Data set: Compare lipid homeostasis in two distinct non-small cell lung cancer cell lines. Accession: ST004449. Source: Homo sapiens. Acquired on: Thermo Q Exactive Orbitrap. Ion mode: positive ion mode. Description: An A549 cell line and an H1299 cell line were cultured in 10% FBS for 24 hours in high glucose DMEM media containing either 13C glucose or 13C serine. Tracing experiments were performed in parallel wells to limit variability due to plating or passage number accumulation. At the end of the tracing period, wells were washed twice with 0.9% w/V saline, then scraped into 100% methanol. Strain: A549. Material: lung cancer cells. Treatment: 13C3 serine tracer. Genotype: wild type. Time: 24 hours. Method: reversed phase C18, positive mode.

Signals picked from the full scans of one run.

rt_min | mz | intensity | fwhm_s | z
6.82 | 566.3215 | 6.7e5 | 5 | 1
6.82 | 590.3218 | 3.4e5 | 6 | 1
6.82 | 548.3342 | 2.0e5 | 6 | -
6.83 | 512.4154 | 1.3e6 | 5 | 1
6.84 | 311.2940 | 5.6e5 | 6 | 1
6.84 | 283.2240 | 2.0e5 | 8 | -
6.85 | 634.4071 | 3.2e5 | 9 | -
6.86 | 570.4569 | 5.7e5 | 26 | 1
6.88 | 307.1901 | 2.1e5 | 8 | 1
6.88 | 638.4020 | 1.9e5 | 7 | 1
6.88 | 329.1722 | 2.2e5 | 6 | -
6.88 | 371.3624 | 1.9e5 | 8 | -
6.90 | 570.3554 | 2.5e5 | 5 | 1
6.91 | 468.3887 | 1.5e6 | 5 | 1
6.91 | 330.2454 | 7.4e5 | 8 | -
6.91 | 400.3412 | 7.2e5 | 6 | 1
6.91 | 526.4307 | 7.1e5 | 10 | 1
6.91 | 554.2878 | 6.7e5 | 6 | 1
6.91 | 389.2678 | 4.9e5 | 6 | 1
6.91 | 574.2508 | 3.9e5 | 6 | 1
6.91 | 331.2479 | 3.3e5 | 13 | -
6.91 | 451.3621 | 2.6e5 | 5 | 1
6.91 | 650.4024 | 2.4e5 | 8 | 1
6.91 | 667.3445 | 2.4e5 | 6 | 1
6.91 | 479.3336 | 2.3e5 | 8 | 1
6.91 | 345.2890 | 2.0e5 | 9 | -
6.91 | 707.3365 | 1.9e5 | 6 | 1
6.93 | 518.3208 | 2.6e6 | 6 | 1
6.93 | 439.3409 | 1.4e6 | 8 | 1
6.93 | 259.3121 | 1.3e6 | 7 | 1
6.93 | 552.2688 | 1.1e6 | 6 | 1
6.93 | 306.3268 | 8.9e5 | 7 | -
6.93 | 721.3525 | 7.3e5 | 7 | 1
6.93 | 271.3120 | 7.1e5 | 7 | -
6.93 | 508.3389 | 6.5e5 | 6 | 1
6.93 | 699.3706 | 5.6e5 | 7 | 1
6.93 | 425.3254 | 4.3e5 | 6 | 1
6.93 | 681.3594 | 3.0e5 | 7 | 1
6.93 | 775.3609 | 2.1e5 | 6 | 1
6.94 | 288.3164 | 2.1e6 | 8 | -
6.94 | 328.3088 | 1.3e6 | 8 | -
6.94 | 311.1783 | 2.1e5 | 8 | -
6.94 | 746.5615 | 1.9e5 | 7 | 1
6.95 | 282.2787 | 1.0e6 | 8 | 1
6.95 | 322.2711 | 6.7e5 | 7 | 1
6.95 | 283.0473 | 6.4e5 | 17 | -
6.97 | 445.1192 | 5.9e5 | 5 | 1
6.97 | 485.1117 | 5.3e5 | 6 | 1
6.97 | 300.2890 | 3.8e5 | 7 | 1
6.97 | 327.2710 | 2.6e5 | 99 | 1
6.97 | 315.1735 | 2.3e5 | 5 | -
6.98 | 371.1005 | 9.2e5 | 5 | 1
6.98 | 355.0692 | 8.8e5 | 5 | 1
6.98 | 546.3547 | 3.0e5 | 6 | 1
6.98 | 463.1299 | 2.9e5 | 5 | 1
6.98 | 331.2236 | 2.7e5 | 8 | -
6.98 | 429.0880 | 2.5e5 | 5 | -
6.98 | 469.3856 | 2.3e5 | 5 | -
6.98 | 596.3554 | 1.9e5 | 5 | 1
6.98 | 287.1954 | 1.9e5 | 7 | -
6.98 | 627.3600 | 1.8e5 | 9 | -
7.00 | 402.3571 | 1.3e6 | 7 | 1
7.00 | 528.3079 | 3.8e5 | 5 | 1
7.00 | 491.3679 | 2.8e5 | 7 | 1
7.00 | 341.3044 | 2.4e5 | 8 | 1
7.01 | 424.3625 | 1.0e6 | 5 | 1
7.01 | 583.3236 | 8.0e5 | 6 | 1
7.01 | 407.3361 | 6.5e5 | 5 | 1
7.01 | 454.2920 | 5.2e5 | 5 | 1
7.01 | 623.3161 | 3.6e5 | 6 | 1
7.01 | 476.2740 | 2.0e5 | 6 | -
7.03 | 287.2365 | 1.4e6 | 7 | 1
7.03 | 327.2290 | 9.5e5 | 7 | 1
7.03 | 482.4046 | 5.6e5 | 28 | 1
7.03 | 313.2731 | 4.0e5 | 7 | 1
7.03 | 351.2288 | 3.5e5 | 6 | 1
7.03 | 441.3204 | 3.1e5 | 6 | 1
7.03 | 634.3688 | 2.6e5 | 7 | 1
7.03 | 269.2260 | 1.8e5 | 8 | -
7.04 | 580.3604 | 1.1e6 | 7 | 1
7.04 | 491.2916 | 6.0e5 | 6 | 1
7.04 | 228.2319 | 4.9e5 | 11 | -
7.04 | 648.3844 | 4.7e5 | 7 | 1
7.04 | 481.3131 | 2.4e5 | 7 | 1
7.04 | 509.3292 | 2.4e5 | 6 | 1
7.05 | 284.3307 | 2.1e6 | 14 | 1
7.05 | 594.3759 | 2.0e6 | 7 | 1
7.05 | 399.3575 | 9.7e5 | 7 | 1
7.05 | 421.3394 | 8.0e5 | 7 | 1
7.05 | 296.2944 | 3.7e5 | 7 | 1
7.05 | 616.3582 | 1.9e5 | 9 | -
7.07 | 592.3372 | 2.8e5 | 7 | 1
7.08 | 570.3547 | 9.6e5 | 7 | 1
7.08 | 405.3332 | 2.9e5 | 7 | 1
7.08 | 529.3243 | 2.8e5 | 7 | -
7.08 | 383.1398 | 2.4e5 | 5 | 1
7.08 | 526.3132 | 2.3e5 | 9 | 1
7.09 | 504.3077 | 7.4e5 | 7 | 1
7.09 | 421.3518 | 2.0e5 | 10 | 1
7.11 | 608.3913 | 1.4e6 | 8 | 1
